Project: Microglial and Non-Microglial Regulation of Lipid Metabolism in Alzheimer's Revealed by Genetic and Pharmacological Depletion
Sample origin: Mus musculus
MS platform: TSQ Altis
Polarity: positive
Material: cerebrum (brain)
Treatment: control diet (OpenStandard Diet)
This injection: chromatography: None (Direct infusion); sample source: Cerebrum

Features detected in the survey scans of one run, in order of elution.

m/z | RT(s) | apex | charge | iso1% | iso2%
665.1 | 35 | 1.5e5 | - | - | -
642.1 | 35 | 1.4e5 | - | - | -
573.9 | 35 | 1.2e5 | - | - | -
869.0 | 36 | 2.2e5 | - | - | -
980.7 | 37 | 2.3e5 | 1 | 98 | -
589.2 | 37 | 2.0e5 | - | - | -
563.0 | 37 | 1.6e5 | - | - | -
560.7 | 38 | 1.5e5 | - | - | -
552.4 | 38 | 1.3e5 | - | - | -
636.9 | 38 | 1.3e5 | - | - | -
942.1 | 39 | 2.3e5 | - | - | -
998.3 | 39 | 2.2e5 | - | - | -
975.1 | 39 | 2.2e5 | - | - | -
657.8 | 39 | 2.1e5 | - | - | -
590.0 | 39 | 1.6e5 | - | - | -
935.8 | 40 | 2.3e5 | - | - | -
567.1 | 40 | 1.5e5 | - | - | -
662.7 | 40 | 1.5e5 | - | - | -
553.4 | 40 | 1.4e5 | - | - | -
556.2 | 40 | 1.1e5 | - | - | -
648.9 | 41 | 2.0e5 | - | - | -
651.9 | 41 | 1.7e5 | - | - | -
509.3 | 42 | 2.3e5 | - | - | -
560.2 | 42 | 2.1e5 | - | - | -
960.1 | 42 | 2.0e5 | - | - | -
602.6 | 42 | 1.9e5 | - | - | -
652.8 | 42 | 1.8e5 | - | - | -
641.8 | 42 | 1.8e5 | - | - | -
620.5 | 42 | 1.6e5 | - | - | -
577.9 | 42 | 1.6e5 | - | - | -
938.4 | 43 | 2.4e5 | - | - | -
934.8 | 43 | 2.3e5 | - | - | -
981.2 | 43 | 2.3e5 | - | - | -
577.0 | 43 | 2.1e5 | - | - | -
643.6 | 43 | 2.0e5 | - | - | -
670.1 | 43 | 1.6e5 | - | - | -
587.6 | 43 | 1.5e5 | - | - | -
585.0 | 43 | 1.5e5 | - | - | -
555.2 | 43 | 1.4e5 | - | - | -
583.8 | 43 | 1.3e5 | - | - | -
568.0 | 43 | 9.7e4 | - | - | -
933.3 | 44 | 2.3e5 | - | - | -
955.2 | 44 | 2.2e5 | - | - | -
633.9 | 44 | 2.0e5 | - | - | -
597.8 | 44 | 1.3e5 | - | - | -
591.9 | 44 | 1.2e5 | - | - | -
541.9 | 44 | 1.2e5 | - | - | -
512.1 | 44 | 9.8e4 | - | - | -
595.0 | 45 | 2.2e5 | - | - | -
561.0 | 45 | 1.8e5 | - | - | -
569.1 | 45 | 1.6e5 | - | - | -
618.3 | 45 | 1.6e5 | - | - | -
611.1 | 45 | 1.5e5 | - | - | -
574.1 | 46 | 2.3e5 | - | - | -
961.4 | 46 | 2.3e5 | - | - | -
892.8 | 46 | 2.1e5 | - | - | -
594.6 | 46 | 1.6e5 | - | - | -
906.0 | 47 | 2.3e5 | - | - | -
982.1 | 47 | 2.2e5 | - | - | -
546.2 | 47 | 2.2e5 | - | - | -
647.2 | 47 | 2.1e5 | - | - | -
921.9 | 47 | 1.9e5 | - | - | -
628.7 | 47 | 1.7e5 | - | - | -
967.3 | 48 | 2.3e5 | - | - | -
663.6 | 48 | 2.1e5 | - | - | -
524.2 | 48 | 1.3e5 | - | - | -
991.9 | 49 | 2.3e5 | 1 | 96 | -
950.4 | 49 | 2.3e5 | - | - | -
618.6 | 49 | 1.8e5 | - | - | -
636.5 | 49 | 1.7e5 | - | - | -
571.5 | 49 | 1.6e5 | - | - | -
559.6 | 49 | 1.6e5 | - | - | -
656.0 | 49 | 1.5e5 | - | - | -
545.8 | 49 | 1.4e5 | - | - | -
981.6 | 50 | 2.3e5 | - | - | -
619.7 | 50 | 2.2e5 | - | - | -
949.0 | 50 | 2.2e5 | - | - | -
566.5 | 50 | 1.7e5 | - | - | -
637.9 | 50 | 1.6e5 | - | - | -
980.0 | 50 | 1.6e5 | - | - | -
972.2 | 51 | 2.0e5 | - | - | -
595.7 | 51 | 2.0e5 | - | - | -
520.7 | 51 | 1.7e5 | - | - | -
591.1 | 51 | 1.6e5 | - | - | -
643.9 | 51 | 1.6e5 | - | - | -
686.0 | 51 | 1.5e5 | - | - | -
649.7 | 51 | 1.5e5 | - | - | -
587.1 | 51 | 1.4e5 | - | - | -
556.0 | 51 | 1.4e5 | - | - | -
991.1 | 52 | 2.2e5 | - | - | -
933.0 | 52 | 2.2e5 | - | - | -
614.8 | 52 | 2.0e5 | - | - | -
560.2 | 52 | 1.9e5 | - | - | -
571.1 | 52 | 1.5e5 | - | - | -
567.1 | 52 | 1.4e5 | - | - | -
664.6 | 52 | 1.3e5 | - | - | -
996.5 | 53 | 2.3e5 | - | - | -
994.5 | 53 | 2.1e5 | - | - | -
644.9 | 53 | 2.1e5 | - | - | -
928.0 | 53 | 1.8e5 | - | - | -
